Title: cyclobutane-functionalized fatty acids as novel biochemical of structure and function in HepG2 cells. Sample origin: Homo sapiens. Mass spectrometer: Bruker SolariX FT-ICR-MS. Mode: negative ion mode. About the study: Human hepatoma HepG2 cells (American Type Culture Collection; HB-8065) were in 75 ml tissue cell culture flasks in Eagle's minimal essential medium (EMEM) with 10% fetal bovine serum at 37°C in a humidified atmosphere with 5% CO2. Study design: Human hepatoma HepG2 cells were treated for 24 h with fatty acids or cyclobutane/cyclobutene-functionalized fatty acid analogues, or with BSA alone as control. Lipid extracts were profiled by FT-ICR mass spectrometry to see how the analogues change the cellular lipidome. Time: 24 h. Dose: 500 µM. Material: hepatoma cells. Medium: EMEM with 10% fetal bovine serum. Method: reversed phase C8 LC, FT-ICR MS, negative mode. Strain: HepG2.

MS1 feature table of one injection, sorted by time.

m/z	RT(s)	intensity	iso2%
459.196	2764	1.2e5	-
844.508	2765	1.4e5	-
981.097	2769	1.1e5	-
855.571	2774	1.4e5	-
751.514	2775	1.0e5	-
870.522	2775	1.0e5	-
258.858	2777	5.9e4	-
1451.927	2779	1.4e5	-
459.196	2785	9.5e4	-
830.560	2786	9.8e4	-
870.523	2788	1.2e5	-
844.509	2788	1.1e5	-
459.196	2795	9.0e4	-
671.067	2801	1.4e5	-
804.546	2802	9.6e4	-
1452.929	2803	1.3e5	-
751.513	2807	1.2e5	-
827.082	2811	1.5e5	-
981.097	2812	1.3e5	-
855.571	2813	9.2e4	-
844.509	2814	1.2e5	-
778.531	2814	1.1e5	-
804.546	2814	9.0e4	-
806.570	2815	9.2e4	-
459.196	2819	9.2e4	-
1427.917	2825	1.2e5	-
792.519	2834	1.4e5	-
751.514	2838	1.1e5	-
671.067	2841	1.6e5	-
855.571	2846	1.1e5	-
981.096	2847	1.0e5	-
870.522	2847	6.9e4	-
981.098	2867	1.2e5	-
459.196	2867	8.9e4	-
804.545	2867	8.5e4	-
1401.907	2871	1.2e5	-
747.548	2872	1.0e5	-
671.067	2879	1.6e5	-
459.196	2881	9.5e4	-
747.547	2885	1.2e5	-
778.532	2886	1.3e5	-
855.571	2888	1.3e5	-
830.559	2894	9.8e4	-
1426.913	2897	1.1e5	-
1401.907	2900	1.5e5	-
747.547	2902	1.4e5	-
1426.913	2907	1.5e5	-
844.509	2913	1.4e5	-
981.097	2913	1.0e5	-
804.546	2915	1.0e5	-
855.571	2921	1.2e5	-
981.099	2922	1.5e5	-
671.067	2923	1.1e5	-
747.548	2927	1.3e5	-
1425.912	2928	1.2e5	-
1425.911	2942	1.1e5	-
828.083	2943	9.7e4	-
806.572	2944	8.2e4	-
870.523	2945	1.4e5	-
1427.920	2945	1.3e5	-
1400.900	2946	1.4e5	-
459.196	2947	8.0e4	-
1454.945	2951	1.3e5	-
778.531	2953	1.5e5	-
804.545	2954	1.3e5	-
793.516	2955	9.0e4	-
855.572	2958	1.3e5	-
896.536	2958	8.8e4	-
749.563	2958	8.6e4	-
650.025	2959	6.3e4	-
870.523	2962	1.4e5	-
751.514	2966	1.4e5	-
778.532	2968	1.1e5	-
1454.944	2970	1.3e5	-
1453.940	2973	1.3e5	-
459.196	2973	8.2e4	-
870.524	2974	1.1e5	-
1399.899	2975	1.6e5	-
793.521	2977	1.0e5	-
223.036	2979	5.2e4	-
830.560	2984	1.2e5	-
1400.899	2984	1.2e5	-
806.570	2985	1.3e5	-
778.531	2986	1.4e5	-
1428.927	2988	1.6e5	-
749.564	2992	1.4e5	-
804.545	2993	9.4e4	-
671.067	2995	1.1e5	-
459.196	3003	1.3e5	-
844.509	3004	1.6e5	-
749.564	3004	1.0e5	-
845.511	3007	9.5e4	-
793.525	3011	1.0e5	-
896.537	3012	1.0e5	-
804.545	3012	7.9e4	-
844.509	3015	1.4e5	-
1455.950	3017	1.2e5	-
223.036	3019	6.1e4	-
751.514	3022	1.2e5	-
459.196	3031	1.0e5	-
650.133	3036	8.5e4	-
830.560	3037	1.1e5	-
223.036	3039	5.3e4	-
806.569	3041	8.2e4	-
981.097	3043	1.2e5	-
1455.948	3052	1.2e5	-
669.057	3052	8.2e4	-
1449.907	3055	9.1e4	-
857.652	3056	9.2e4	-
223.036	3063	5.0e4	-
716.506	3065	8.8e4	-
871.526	3067	1.4e5	-
1455.948	3068	1.2e5	-
861.506	3072	1.1e5	-
912.492	3072	1.5e5	-
938.507	3072	1.3e5	-
267.530	3074	9.1e4	-
897.540	3076	1.2e5	-
807.574	3077	1.3e5	-
776.507	3079	1.7e5	-
776.544	3080	1.6e5	-
276.203	3080	1.1e5	-
802.520	3081	1.6e5	-
1048.458	3081	1.1e5	-
819.536	3081	1.1e5	-
777.510	3083	9.8e4	-
791.506	3085	1.1e5	-
981.479	3085	1.1e5	-
928.486	3086	1.3e5	-
258.858	3086	1.1e5	-
964.520	3087	1.1e5	-
752.517	3087	9.6e4	-
776.507	3089	1.5e5	-
818.495	3089	8.2e4	-
764.526	3090	1.1e5	-
981.098	3094	1.4e5	-
861.506	3094	1.2e5	-
750.567	3095	1.5e5	-
264.190	3095	1.1e5	-
828.533	3097	1.7e5	-
982.099	3097	1.1e5	-
856.573	3097	1.1e5	-
223.036	3098	7.8e4	-
792.538	3101	1.6e5	-
917.605	3101	1.4e5	-
819.538	3106	1.1e5	-
828.084	3111	9.5e4	-
194.927	3117	1.3e5	-
669.085	3120	9.2e4	-
982.098	3121	8.7e4	-
669.057	3141	8.4e4	-
223.036	3148	6.1e4	-
828.081	3158	6.6e4	-
981.098	3159	1.1e5	-
981.098	3183	1.2e5	-
223.036	3212	6.1e4	-
981.098	3230	1.4e5	-
669.056	3270	7.8e4	-
981.098	3274	1.2e5	-
669.057	3286	7.0e4	-
981.097	3292	1.3e5	-
223.036	3312	7.0e4	-
669.057	3322	6.7e4	-
223.036	3327	5.7e4	-
981.099	3347	1.2e5	-
223.036	3353	6.1e4	-
981.098	3358	9.7e4	-
650.173	3377	6.9e4	-
669.058	3397	6.7e4	-
649.771	3405	6.9e4	-
669.085	3409	6.9e4	-
981.098	3417	1.0e5	-
669.057	3514	8.7e4	-
223.036	3522	5.7e4	-
981.097	3547	9.4e4	-
